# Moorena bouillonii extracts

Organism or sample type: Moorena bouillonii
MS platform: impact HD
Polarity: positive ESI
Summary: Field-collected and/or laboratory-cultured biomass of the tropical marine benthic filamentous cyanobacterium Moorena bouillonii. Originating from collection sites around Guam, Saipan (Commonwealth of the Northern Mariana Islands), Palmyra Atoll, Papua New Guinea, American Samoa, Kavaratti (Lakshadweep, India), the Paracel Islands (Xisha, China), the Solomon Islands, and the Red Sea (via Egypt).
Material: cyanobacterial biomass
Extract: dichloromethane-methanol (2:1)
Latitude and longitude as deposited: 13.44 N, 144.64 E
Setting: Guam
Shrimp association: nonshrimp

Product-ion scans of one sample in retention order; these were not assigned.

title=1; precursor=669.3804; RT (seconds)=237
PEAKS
114.0642=43
142.0626=100
192.0833=15
195.1316=8
196.1149=15
211.1270=29
220.0804=31
255.1563=23
305.1747=7
324.2184=82
325.2218=15
402.2319=22
515.3197=40
516.3242=14

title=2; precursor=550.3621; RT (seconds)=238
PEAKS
299.1846=1
428.3088=37
429.3125=11
430.3162=1
514.3844=100
515.3878=32
516.3896=5
550.3621=2

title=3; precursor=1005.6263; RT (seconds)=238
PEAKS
196.1513=2
224.1486=46
225.1519=7
324.2186=4
337.2397=100
338.2429=22
339.2459=3
437.3072=5
547.3839=7
548.3864=2
628.4072=2
660.4699=4
661.4750=2
851.5685=2

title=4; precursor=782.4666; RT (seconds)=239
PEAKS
126.0293=11
142.0627=9
196.1151=12
211.1267=35
212.1303=5
274.1309=11
305.1775=4
324.2182=100
325.2220=21
437.3070=87
438.3105=24
522.2836=4
628.4069=27
629.4105=11

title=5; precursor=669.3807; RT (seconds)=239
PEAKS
114.0642=38
142.0625=100
143.0656=8
192.0835=15
195.1313=8
196.1154=18
211.1278=30
220.0805=32
255.1564=27
324.2188=81
325.2216=16
402.2320=23
515.3204=42
516.3249=13

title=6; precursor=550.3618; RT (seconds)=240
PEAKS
277.1522=1
299.1844=1
428.3086=39
429.3123=12
430.3164=1
514.3843=100
515.3876=32
516.3899=6
550.3630=2

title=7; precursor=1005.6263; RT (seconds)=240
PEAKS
196.1516=2
224.1487=49
225.1525=7
324.2182=4
337.2397=100
338.2428=21
339.2462=3
437.3072=5
547.3839=6
548.3878=2
628.4065=2
660.4694=4
661.4732=1
851.5681=2

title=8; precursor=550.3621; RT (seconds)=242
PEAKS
398.7239=2
428.3084=39
429.3120=11
430.3154=1
514.3842=100
515.3873=32
516.3904=5
550.3609=2

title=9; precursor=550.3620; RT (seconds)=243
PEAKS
137.0349=2
193.1039=4
398.7237=13
399.2257=6
399.7271=2
407.7329=2
428.3085=43
429.3122=11
491.7896=3
492.2911=2
514.3839=100
515.3879=32
516.3908=5
550.3588=2

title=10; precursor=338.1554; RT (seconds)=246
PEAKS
79.0219=11
91.0240=12
93.0398=15
105.0415=11
107.0576=13
131.0604=6
145.0780=5
264.0492=100
265.0518=16
266.0460=9
276.0500=80
277.0528=13
278.0476=6
293.0776=24

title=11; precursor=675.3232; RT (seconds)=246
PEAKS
93.0397=2
107.0573=2
145.0779=2
264.0496=6
276.0501=100
277.0529=18
278.0470=9
293.0773=10
441.1733=70
442.1765=21
443.1729=8
510.2050=5
511.2072=2
675.3234=50

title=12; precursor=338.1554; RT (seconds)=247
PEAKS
79.0220=11
91.0238=13
93.0398=17
105.0415=12
107.0575=14
131.0606=7
145.0779=5
264.0494=100
265.0520=16
266.0461=9
276.0501=81
277.0528=13
278.0465=7
293.0776=23

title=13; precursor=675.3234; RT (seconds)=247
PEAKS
93.0397=3
107.0572=2
264.0493=6
276.0500=100
277.0531=17
278.0469=9
293.0778=10
294.0803=2
441.1730=66
442.1764=19
443.1729=7
510.2050=5
511.2078=2
675.3227=46

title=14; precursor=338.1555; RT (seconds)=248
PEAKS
79.0219=12
91.0237=12
93.0398=16
105.0413=11
107.0572=12
131.0605=7
145.0775=5
264.0491=100
265.0517=16
266.0456=9
276.0500=79
277.0525=14
278.0467=6
293.0773=23

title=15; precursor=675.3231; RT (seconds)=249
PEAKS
93.0398=3
264.0491=6
276.0501=100
277.0531=18
278.0462=9
293.0775=10
294.0808=2
423.1615=2
441.1728=67
442.1762=20
443.1713=8
510.2037=4
511.2066=2
675.3231=44

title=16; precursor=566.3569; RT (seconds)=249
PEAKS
260.1122=22
261.1154=3
278.1603=3
291.1696=4
346.1902=100
347.1935=20
348.1970=2
426.2930=4
444.3041=7
498.3530=7
499.3551=2
512.3683=5
530.3796=19
531.3835=6

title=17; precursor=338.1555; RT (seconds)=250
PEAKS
79.0219=12
91.0238=13
93.0398=16
105.0414=13
107.0573=14
131.0606=8
145.0775=5
264.0493=100
265.0521=16
266.0460=9
276.0501=84
277.0528=14
278.0469=7
293.0773=23

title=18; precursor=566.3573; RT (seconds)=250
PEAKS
260.1127=23
261.1154=4
278.1603=3
291.1693=12
346.1906=100
347.1939=20
426.2937=4
444.3045=8
445.3070=3
498.3530=7
512.3683=6
528.3647=4
530.3795=25
531.3831=8

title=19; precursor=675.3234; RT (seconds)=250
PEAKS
93.0397=2
107.0574=2
264.0496=6
276.0502=100
277.0529=17
278.0469=8
293.0779=9
294.0806=2
423.1613=2
441.1730=68
442.1762=20
443.1717=7
510.2032=5
675.3229=45

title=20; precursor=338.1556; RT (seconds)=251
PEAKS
79.0220=13
91.0239=12
93.0397=16
105.0417=11
107.0574=13
131.0606=8
145.0781=5
264.0492=100
265.0519=14
266.0460=9
276.0501=77
277.0528=13
278.0474=7
293.0773=21

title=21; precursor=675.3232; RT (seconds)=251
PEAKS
93.0401=3
264.0495=6
276.0501=100
277.0531=16
278.0470=8
293.0780=10
423.1615=2
441.1729=64
442.1761=18
443.1709=7
510.2040=4
511.2055=2
672.3274=3
675.3226=39

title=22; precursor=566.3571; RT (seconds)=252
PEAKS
205.0899=6
206.0973=4
220.1146=4
260.1125=22
291.1691=47
292.1722=8
346.1904=100
347.1938=20
426.2924=4
444.3040=6
498.3527=7
512.3683=6
530.3796=21
531.3829=7

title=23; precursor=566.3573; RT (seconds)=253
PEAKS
162.0674=7
205.0896=14
206.0968=8
220.1144=8
260.1126=16
291.1689=100
292.1725=17
346.1904=71
347.1937=14
444.3040=6
498.3517=6
512.3680=6
530.3793=22
531.3821=7

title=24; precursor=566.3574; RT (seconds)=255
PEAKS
149.0583=3
162.0675=7
205.0898=14
206.0969=8
208.1134=5
220.1145=9
290.1615=3
291.1691=100
292.1728=16
346.1905=7
444.3039=3
528.3643=6
530.3792=12
531.3829=4

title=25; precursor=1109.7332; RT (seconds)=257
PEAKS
290.1616=4
291.1693=94
292.1729=14
308.1725=3
512.3696=2
528.3651=2
530.3801=55
531.3835=17
532.3877=3
564.3400=2
566.3573=100
567.3605=30
568.3561=33
569.3582=9

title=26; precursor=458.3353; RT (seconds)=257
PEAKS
81.0380=38
95.0556=100
107.0574=22
109.0733=75
116.0802=33
121.0748=19
123.0906=32
135.0924=17
137.1085=21
149.0734=17
149.1096=16
193.1764=76
404.3463=20
422.3577=38

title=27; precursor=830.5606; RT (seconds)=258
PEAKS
196.1151=9
196.1516=5
224.1485=100
225.1520=16
337.2399=71
338.2429=16
339.2470=2
340.2507=2
450.3284=28
451.3310=8
563.4155=18
564.4189=7
676.5021=12
677.5042=6

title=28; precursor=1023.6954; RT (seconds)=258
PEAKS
291.1693=100
292.1728=14
444.3405=66
445.3442=18
480.3182=24
481.3207=7
482.3167=9
528.3640=20
530.3802=57
531.3829=17
564.3417=20
566.3564=81
567.3589=26
568.3564=26

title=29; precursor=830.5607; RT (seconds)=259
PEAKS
196.1148=8
196.1514=5
224.1485=100
225.1520=15
337.2396=66
338.2425=15
339.2461=2
340.2504=2
450.3281=27
451.3312=8
563.4152=17
564.4188=6
676.5011=12
677.5051=5

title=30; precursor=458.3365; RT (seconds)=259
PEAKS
81.0378=6
95.0557=16
109.0731=13
116.0795=6
123.0909=7
134.0714=13
162.0699=100
163.0732=13
164.0856=27
193.1766=12
222.1323=6
398.2985=26
399.3017=9
422.3575=5

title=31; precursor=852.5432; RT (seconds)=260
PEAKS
852.5430=100

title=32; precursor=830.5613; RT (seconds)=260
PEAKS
196.1152=8
196.1517=5
224.1486=100
225.1518=14
337.2397=66
338.2431=14
339.2457=2
340.2506=2
450.3287=25
451.3317=7
563.4156=16
564.4186=5
676.5016=10
677.5049=5

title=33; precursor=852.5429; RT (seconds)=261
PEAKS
226.1656=1
339.2568=1
498.3492=1
516.4009=2
517.4044=1
850.4290=2
852.5432=100

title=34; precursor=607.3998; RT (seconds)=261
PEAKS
114.0641=16
142.0628=45
255.1567=22
503.2419=21
515.2418=16
531.2375=60
532.2397=16
549.2488=30
550.2552=54
559.2332=56
560.2349=19
577.2438=26
591.2596=100
592.2631=32

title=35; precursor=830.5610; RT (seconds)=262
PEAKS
196.1148=8
196.1514=5
224.1485=100
225.1518=15
337.2395=64
338.2428=15
339.2466=2
340.2504=2
450.3284=25
451.3314=7
563.4153=16
564.4187=6
676.5013=11
677.5049=5

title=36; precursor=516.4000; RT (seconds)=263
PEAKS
99.0154=1
116.0439=1
193.1040=3
226.1653=2
277.1521=3
412.3164=1
430.3242=63
431.3280=18
432.3317=3
442.3247=3
478.3019=3
479.3023=1
480.3045=1
516.4000=100

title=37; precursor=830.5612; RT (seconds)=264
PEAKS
196.1152=8
196.1518=5
224.1486=100
225.1519=14
337.2398=64
338.2430=14
339.2458=2
340.2494=2
450.3281=24
451.3314=7
563.4156=14
564.4186=5
676.5013=9
677.5054=5

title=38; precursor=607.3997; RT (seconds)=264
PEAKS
114.0644=28
142.0627=58
255.1560=32
340.2506=24
515.2413=25
531.2382=57
547.2327=43
548.2395=37
549.2462=32
550.2561=56
559.2327=57
577.2438=24
591.2600=100
592.2625=32

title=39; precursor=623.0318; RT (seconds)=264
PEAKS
331.9442=9
351.9521=6
393.9646=19
413.9720=11
415.9657=11
455.9828=14
457.9810=5
475.9901=18
477.9859=31
538.2553=6
540.0041=81
541.0084=9
558.0147=25
623.0315=100

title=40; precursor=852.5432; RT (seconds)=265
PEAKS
226.1649=7
339.2552=11
340.2596=2
346.1900=2
498.3504=4
499.3576=2
514.3849=2
516.3997=20
517.4048=6
546.3157=2
550.3560=2
850.4283=4
850.5470=1
852.5432=100

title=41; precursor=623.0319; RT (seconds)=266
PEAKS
331.9448=8
351.9513=6
393.9646=16
413.9708=9
415.9683=12
455.9832=15
475.9908=17
477.9862=30
538.2557=14
540.0042=82
541.0060=9
558.0154=25
565.2424=10
623.0318=100

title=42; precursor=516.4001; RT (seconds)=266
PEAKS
105.0414=1
119.0576=1
193.1039=2
259.2337=1
416.2549=2
428.3122=2
430.3243=64
431.3271=19
432.3320=2
442.3271=4
478.3038=3
482.3569=1
514.3844=3
516.3996=100

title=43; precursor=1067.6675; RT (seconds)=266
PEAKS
340.2120=1
346.1922=1
514.3862=2
515.3923=1
516.3080=3
516.3997=4
517.4023=1
530.3205=2
535.3214=4
536.3277=2
550.3640=1
571.3265=5
572.3284=2
1067.6670=100

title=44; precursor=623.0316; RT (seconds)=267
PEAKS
331.9447=10
351.9511=6
393.9637=18
413.9708=12
415.9671=11
455.9829=16
475.9893=16
477.9855=30
538.2548=10
540.0038=79
541.0072=9
558.0149=26
565.2437=7
623.0314=100

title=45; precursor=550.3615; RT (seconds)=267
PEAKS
205.0896=5
291.1693=12
426.2928=10
427.2948=3
428.3083=38
429.3127=10
430.3200=2
512.3687=23
513.3719=7
514.3843=100
515.3875=31
516.3904=8
533.2515=4
550.3616=3

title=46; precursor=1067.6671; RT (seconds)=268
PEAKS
340.2157=1
346.1896=1
514.3846=3
515.3923=1
516.3065=2
530.3227=2
535.3223=3
536.3260=2
550.3566=1
551.3674=1
552.3591=2
571.3220=1
1065.6549=1
1067.6667=100

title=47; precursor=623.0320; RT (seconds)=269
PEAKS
289.9329=6
331.9455=10
351.9521=6
393.9638=18
413.9709=13
415.9660=10
455.9823=15
475.9906=17
477.9861=32
538.2570=6
540.0045=79
541.0085=10
558.0154=24
623.0316=100

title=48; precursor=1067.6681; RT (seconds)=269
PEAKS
140.0470=1
308.1860=1
340.2141=1
512.3701=1
514.3843=1
515.3844=1
530.3223=1
535.3236=2
536.3267=1
548.3448=1
550.3622=1
1041.6869=1
1065.6575=1
1067.6671=100

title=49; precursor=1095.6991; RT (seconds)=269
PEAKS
346.1906=12
347.1941=3
512.3680=4
514.3842=5
530.3795=3
548.3464=3
549.3488=2
550.3604=5
551.3580=2
566.3566=7
567.3620=2
568.3555=3
1093.6841=6
1095.6974=100

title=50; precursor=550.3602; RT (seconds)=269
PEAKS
205.0897=5
291.1686=10
426.2921=34
427.2956=9
428.3079=36
429.3132=10
512.3684=79
513.3723=27
514.3840=100
515.3871=30
516.3853=7
533.2541=8
548.3401=4
550.3578=4

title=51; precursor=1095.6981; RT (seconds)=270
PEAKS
346.1904=6
512.3695=3
513.3712=1
514.3839=4
515.3895=1
530.3795=1
548.3443=2
550.3621=3
551.3618=1
566.3552=3
567.3549=1
568.3555=2
1093.6859=4
1095.6984=100

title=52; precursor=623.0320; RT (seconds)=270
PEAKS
331.9447=11
351.9522=7
393.9643=20
413.9716=11
415.9676=12
455.9825=17
475.9897=20
477.9861=34
538.2563=10
540.0048=88
541.0065=10
558.0158=26
565.2428=7
623.0322=100

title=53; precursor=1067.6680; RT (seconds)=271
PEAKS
308.1878=2
346.1895=1
498.2922=2
499.2993=1
514.3846=2
515.3862=1
532.3934=1
535.3218=2
536.3265=1
550.3632=1
552.3617=1
1041.6941=2
1065.6559=1
1067.6667=100

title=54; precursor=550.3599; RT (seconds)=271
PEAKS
205.0903=4
291.1694=8
426.2926=21
427.2959=6
428.3087=36
429.3117=9
512.3685=51
513.3722=14
514.3840=100
515.3878=28
516.3910=6
533.2521=7
548.3405=3
550.3571=3

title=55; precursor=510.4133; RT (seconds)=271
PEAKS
109.0368=27
117.0428=6
135.0560=8
137.0355=7
150.0693=4
153.1050=7
170.1337=9
182.0986=5
245.2122=4
263.2238=100
264.2271=22
289.2415=10
458.3957=18
459.3979=8

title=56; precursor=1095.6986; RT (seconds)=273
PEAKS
498.2969=5
499.2997=2
512.3676=1
514.3857=1
530.3217=7
531.3253=3
532.3946=1
548.3464=1
550.3524=1
623.2478=1
980.6351=1
1081.6514=1
1093.6814=7
1095.6987=100

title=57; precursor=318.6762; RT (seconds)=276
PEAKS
79.0217=63
93.0406=49
105.0415=43
107.0575=62
110.9985=45
153.0386=77
166.0466=62
174.0458=67
178.0479=50
206.0822=67
219.0785=57
230.1128=51
236.1128=100
237.0901=55

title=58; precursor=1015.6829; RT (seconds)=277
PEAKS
117.0430=10
137.0355=15
156.1163=13
169.0653=24
182.0979=14
185.1134=13
340.2548=83
341.2581=23
470.3581=10
476.3124=11
490.3282=9
508.3391=100
509.3423=34
530.3217=13

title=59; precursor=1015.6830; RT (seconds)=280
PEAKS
117.0430=11
137.0357=17
156.1160=13
169.0651=25
182.0974=16
185.1132=13
340.2546=90
341.2582=23
470.3561=18
476.3129=12
490.3291=11
508.3395=100
509.3425=37
530.3218=27

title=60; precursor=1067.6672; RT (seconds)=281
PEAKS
292.1404=2
326.1970=1
498.2927=1
514.3866=1
518.3214=1
530.3220=6
531.3230=1
535.3203=2
552.3656=1
566.3589=1
1063.6725=4
1064.6772=5
1065.6708=3
1067.6664=100

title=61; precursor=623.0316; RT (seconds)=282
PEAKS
331.9451=10
351.9520=7
393.9644=17
413.9704=11
415.9671=12
455.2144=12
455.9831=16
475.9898=18
477.9856=34
540.0039=86
541.0047=10
558.0146=29
620.3330=6
623.0315=100

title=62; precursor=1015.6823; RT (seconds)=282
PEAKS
182.0972=10
326.1979=11
340.2551=35
341.2575=14
470.3574=91
471.3598=20
506.3344=42
507.3353=17
508.3391=58
509.3415=19
514.3840=10
530.3220=100
531.3264=40
535.3229=21

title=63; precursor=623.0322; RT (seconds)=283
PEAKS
331.9452=8
351.9516=6
393.9641=16
413.9708=11
415.9667=11
455.2137=16
455.9835=16
475.9904=17
477.9852=28
540.0038=80
541.0068=8
558.0146=27
620.3337=8
623.0315=100

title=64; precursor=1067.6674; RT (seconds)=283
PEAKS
292.1407=2
326.1980=2
514.3834=2
515.3892=1
518.3198=2
519.3234=1
530.3214=3
535.3231=2
536.3280=1
566.3547=1
1063.6733=9
1064.6764=13
1065.6754=5
1067.6666=100

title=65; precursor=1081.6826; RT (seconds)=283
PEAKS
292.1400=5
514.3893=3
530.3220=28
530.3797=4
531.3260=11
531.3830=2
532.3291=2
535.3230=36
536.3259=10
537.3257=2
566.3560=4
568.3593=2
571.3226=4
1081.6827=100

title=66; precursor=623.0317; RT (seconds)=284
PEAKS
331.9445=9
351.9518=6
393.9643=17
413.9710=12
415.9666=12
455.2143=6
455.9838=16
457.9801=5
475.9902=18
477.9856=31
540.0043=81
541.0067=10
558.0148=26
623.0320=100

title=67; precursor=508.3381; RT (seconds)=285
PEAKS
91.0242=1
117.0441=2
137.0349=2
154.0999=1
169.0653=1
182.0979=2
384.2795=3
398.2950=2
412.3134=42
413.3159=10
414.3174=2
470.3567=100
471.3600=30
472.3642=5

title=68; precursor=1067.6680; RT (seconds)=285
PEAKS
326.1978=6
470.3567=3
486.3531=4
514.3884=2
518.3224=4
519.3267=2
522.3295=2
535.3235=4
544.3927=3
580.3710=2
1063.6713=21
1064.6754=31
1065.6753=12
1067.6667=100

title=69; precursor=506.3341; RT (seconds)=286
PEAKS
91.0247=1
109.0361=1
117.0429=3
137.0358=4
154.0993=2
182.0986=2
384.2798=6
398.2959=3
412.3131=42
413.3168=11
414.3186=2
470.3563=100
471.3599=30
472.3628=5

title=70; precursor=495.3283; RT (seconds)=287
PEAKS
95.0553=51
99.0146=39
109.0727=35
117.0433=52
121.0747=60
123.0543=42
123.0908=35
139.0515=44
177.1071=32
179.1590=69
263.2238=72
328.2525=47
372.2803=40
458.3550=100

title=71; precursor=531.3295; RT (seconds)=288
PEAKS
99.0147=18
139.0515=15
145.0774=10
181.0668=11
341.1113=10
379.1656=15
383.2488=22
410.2972=46
411.2997=10
496.3724=100
497.3768=32
515.2421=73
516.2451=20
517.3113=20

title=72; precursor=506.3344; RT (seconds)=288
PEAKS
191.1602=1
384.2804=4
385.2871=1
412.3127=42
413.3170=12
414.3191=1
470.3564=100
471.3600=29
472.3626=5

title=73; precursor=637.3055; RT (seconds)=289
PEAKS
147.0937=6
337.0147=29
393.0799=33
394.0834=6
469.1147=8
469.2304=12
525.1783=37
526.1816=11
551.2639=6
581.2415=100
582.2449=34
583.2479=6
634.3491=12
637.3048=32

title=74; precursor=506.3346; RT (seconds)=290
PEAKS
95.0546=3
135.0920=4
137.0354=3
182.0985=2
190.0682=3
191.1606=4
384.2790=4
398.2955=4
412.3140=42
413.3161=12
470.3562=100
471.3598=28
472.3643=5
474.3544=2

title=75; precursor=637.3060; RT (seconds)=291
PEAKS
194.0452=12
288.1662=25
337.0150=36
393.0799=39
457.2304=12
469.2305=84
470.2335=30
471.2305=12
525.1779=43
581.2418=100
582.2450=35
634.3492=65
635.3525=35
637.3051=30

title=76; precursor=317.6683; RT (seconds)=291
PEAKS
79.0219=13
93.0398=15
105.0417=12
107.0574=14
164.0314=18
166.0471=22
167.0372=13
173.0378=16
182.0439=84
194.0451=30
229.1052=14
235.0752=20
288.1663=100
289.1694=20

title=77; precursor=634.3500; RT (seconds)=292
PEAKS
194.0449=12
288.1667=25
289.1700=5
337.0148=7
393.0795=7
457.2302=12
469.2305=100
470.2335=31
471.2302=11
486.2571=13
525.1781=9
581.2417=21
582.2451=5
634.3493=88

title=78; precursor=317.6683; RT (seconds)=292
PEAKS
79.0220=16
93.0400=17
105.0416=14
107.0574=16
164.0316=21
165.0390=13
166.0472=24
167.0376=13
173.0377=14
182.0440=90
194.0450=31
235.0748=20
288.1665=100
289.1699=21

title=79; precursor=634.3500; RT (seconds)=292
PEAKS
194.0449=12
288.1665=25
289.1699=5
337.0150=4
393.0800=5
457.2301=12
469.2306=100
470.2339=32
471.2301=12
486.2578=13
487.2610=4
525.1780=6
581.2421=14
634.3499=89

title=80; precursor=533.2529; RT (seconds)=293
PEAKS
379.1655=4
383.2487=8
410.2974=11
496.3725=23
497.3771=7
500.2171=8
501.2215=4
505.2559=9
515.2416=95
516.2449=37
517.2482=7
517.3107=6
518.2307=4
533.2527=100

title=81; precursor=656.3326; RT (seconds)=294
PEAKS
381.1537=5
382.1570=1
440.1400=1
494.1880=1
656.3324=100

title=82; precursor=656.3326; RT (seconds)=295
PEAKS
325.1250=1
381.1540=6
382.1575=1
440.1392=1
494.1873=1
656.3325=100

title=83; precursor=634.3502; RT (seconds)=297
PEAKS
182.0437=3
194.0448=12
276.1656=2
288.1664=25
289.1696=5
457.2301=11
458.2330=3
469.2305=100
470.2337=32
471.2301=11
472.2309=2
486.2571=11
487.2607=4
634.3499=86

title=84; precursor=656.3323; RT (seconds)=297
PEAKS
381.1541=6
382.1568=2
440.1395=1
494.1883=1
653.2975=1
656.3322=100

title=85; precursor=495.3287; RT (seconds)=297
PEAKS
81.0379=28
95.0556=72
99.0148=53
109.0734=49
121.0749=58
123.0544=58
123.0909=37
139.0513=48
147.0937=43
159.0948=30
161.1108=31
177.1073=34
179.1597=100
263.2237=78

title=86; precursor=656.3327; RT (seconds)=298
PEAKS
325.1252=1
381.1538=6
382.1582=1
440.1410=1
494.1863=1
653.3019=1
656.3321=100

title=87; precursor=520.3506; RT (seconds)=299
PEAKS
398.2968=28
399.3001=7
412.3132=20
413.3164=6
484.3727=100
485.3761=30
486.3797=5
520.3445=2

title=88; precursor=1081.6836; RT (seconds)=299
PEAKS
484.3733=2
500.3692=4
530.3226=2
533.2532=5
534.2586=2
535.2685=25
536.2722=10
536.3401=2
537.2733=2
571.2298=8
571.3228=2
572.2308=3
1079.6683=2
1081.6830=100

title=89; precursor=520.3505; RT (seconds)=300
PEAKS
398.2969=14
399.3003=4
412.3130=33
413.3163=10
414.3183=1
484.3727=100
485.3763=31
486.3804=5
520.3433=2

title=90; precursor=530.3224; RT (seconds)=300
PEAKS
362.2375=4
433.1989=8
434.2419=9
435.2499=26
447.2139=26
461.2309=7
463.2835=5
496.3730=5
506.2298=14
507.2731=54
515.2420=20
516.2444=4
517.3108=4
530.3223=100

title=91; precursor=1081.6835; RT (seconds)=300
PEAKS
484.3710=2
500.3673=5
528.4005=3
530.3220=3
533.2522=9
534.2570=3
535.2689=37
536.2726=13
536.3422=2
537.2792=2
571.2307=13
572.2341=5
1079.6694=2
1081.6833=100
